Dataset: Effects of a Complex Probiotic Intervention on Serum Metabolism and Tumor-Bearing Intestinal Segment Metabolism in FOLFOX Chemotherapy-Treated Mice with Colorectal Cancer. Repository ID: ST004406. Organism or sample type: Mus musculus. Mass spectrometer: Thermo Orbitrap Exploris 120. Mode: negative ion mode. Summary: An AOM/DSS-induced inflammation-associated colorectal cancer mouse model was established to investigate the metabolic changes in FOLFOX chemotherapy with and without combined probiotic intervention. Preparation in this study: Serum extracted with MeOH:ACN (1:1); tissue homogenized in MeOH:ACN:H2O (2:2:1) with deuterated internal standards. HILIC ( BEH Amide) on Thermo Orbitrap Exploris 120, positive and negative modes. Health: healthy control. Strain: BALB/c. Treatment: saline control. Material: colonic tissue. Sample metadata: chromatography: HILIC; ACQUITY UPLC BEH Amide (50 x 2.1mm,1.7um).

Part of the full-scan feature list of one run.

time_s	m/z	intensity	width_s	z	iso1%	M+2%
115	926.472	3.8e5	4	-	-	-
115	390.168	2.9e5	4	-	-	-
115	520.375	2.8e5	3	-	-	-
115	887.456	2.0e5	3	-	-	-
115	610.403	1.9e5	3	-	-	-
115	88.637	1.8e5	4	-	-	-
115	641.088	1.6e5	13	-	-	-
115	925.731	1.6e5	3	-	-	-
116	1103.759	1.3e6	3	1	47	-
116	837.434	1.2e6	3	-	-	-
116	265.118	1.0e6	3	-	-	-
116	494.359	9.8e5	4	1	31	-
116	291.056	6.7e5	4	-	-	-
116	189.055	5.3e5	5	-	-	-
116	708.404	4.2e5	3	-	-	-
116	724.377	3.6e5	3	-	-	-
116	969.665	3.2e5	5	-	-	-
116	86.050	3.1e5	3	-	-	-
116	717.383	2.7e5	3	-	-	-
116	453.164	2.5e5	3	-	-	-
116	762.440	2.3e5	3	-	-	-
116	1077.741	9.1e5	3	-	-	-
116	584.388	8.7e5	3	-	-	-
116	554.380	6.9e5	3	-	-	-
116	973.693	6.6e5	3	-	-	-
116	760.423	3.8e5	3	-	-	-
116	772.424	3.8e5	3	-	-	-
116	277.023	2.5e5	11	-	-	-
117	734.407	1.8e6	3	1	35	-
117	552.365	1.5e6	3	1	33	-
117	618.361	1.1e6	3	1	31	-
117	490.328	1.0e6	4	1	28	-
117	971.679	9.9e5	3	1	41	-
117	293.113	8.5e5	3	-	-	-
117	215.139	8.4e5	3	-	-	-
117	811.419	7.5e5	4	1	45	-
117	1016.507	7.4e5	3	-	-	-
117	478.327	7.3e5	3	-	-	-
117	632.376	6.8e5	3	-	-	-
117	839.458	5.4e5	3	1	30	-
117	261.054	5.2e5	9	-	-	-
117	583.378	5.1e5	3	-	-	-
117	476.276	4.5e5	4	-	-	-
117	1000.471	4.1e5	7	1	62	-
117	720.356	3.6e5	3	-	-	-
117	746.408	3.6e5	5	1	60	-
117	1002.487	2.8e5	3	-	-	-
118	145.050	1.8e6	4	-	-	-
118	516.321	1.1e6	3	1	27	31
118	656.338	9.8e5	3	1	25	-
118	1021.716	7.1e5	3	-	-	-
118	241.092	6.3e5	5	-	-	-
118	494.323	3.9e5	4	-	-	-
118	682.389	3.7e5	3	-	-	-
118	727.412	3.4e5	3	-	-	-
118	658.353	3.4e5	3	-	-	-
118	144.066	2.6e5	4	-	-	-
118	655.354	2.4e5	3	-	-	-
118	360.109	2.2e5	13	-	-	-
118	578.341	2.1e5	3	-	-	-
118	931.648	1.7e6	3	1	45	-
118	527.309	1.1e6	3	1	22	-
118	576.326	7.5e5	3	-	-	-
118	943.649	7.5e5	6	1	67	-
118	541.326	5.7e5	3	-	-	-
118	592.300	5.0e5	3	-	-	-
118	89.034	4.9e5	5	-	-	-
118	89.013	4.6e5	5	-	-	-
118	282.082	2.9e5	9	-	-	-
118	122.024	2.8e5	3	-	-	-
118	89.043	2.4e5	5	-	-	-
118	389.289	2.2e5	40	-	-	-
119	556.360	1.8e6	3	1	26	-
119	919.648	1.2e6	3	1	46	-
119	171.027	9.9e5	9	-	-	-
119	529.324	5.2e5	4	-	-	-
119	927.616	5.0e5	3	-	-	-
119	450.261	4.2e5	3	-	-	-
119	546.316	3.8e5	3	-	-	-
119	675.337	3.4e5	3	-	-	-
119	275.057	3.3e5	11	-	-	-
119	549.290	2.9e5	4	-	-	-
119	308.034	2.4e5	6	-	-	-
119	565.264	1.8e5	7	-	-	-
119	211.081	1.7e5	9	-	-	-
120	450.297	1.6e6	4	1	29	-
120	468.307	1.1e6	3	1	24	-
120	917.635	7.9e5	3	1	50	-
120	901.601	6.8e5	3	1	48	-
120	259.129	2.1e5	3	-	-	-
120	112.040	2.1e5	5	-	-	-
120	701.397	2.0e5	3	-	-	-
120	252.071	1.8e5	13	-	-	-
120	380.141	1.6e5	4	-	-	-
120	194.056	1.5e5	13	-	-	-
120	542.344	2.1e6	3	-	-	-
120	501.292	1.9e6	3	1	23	-
120	111.019	1.5e6	3	-	-	-
120	891.618	1.4e6	3	-	-	-
120	590.330	1.2e6	3	1	28	-
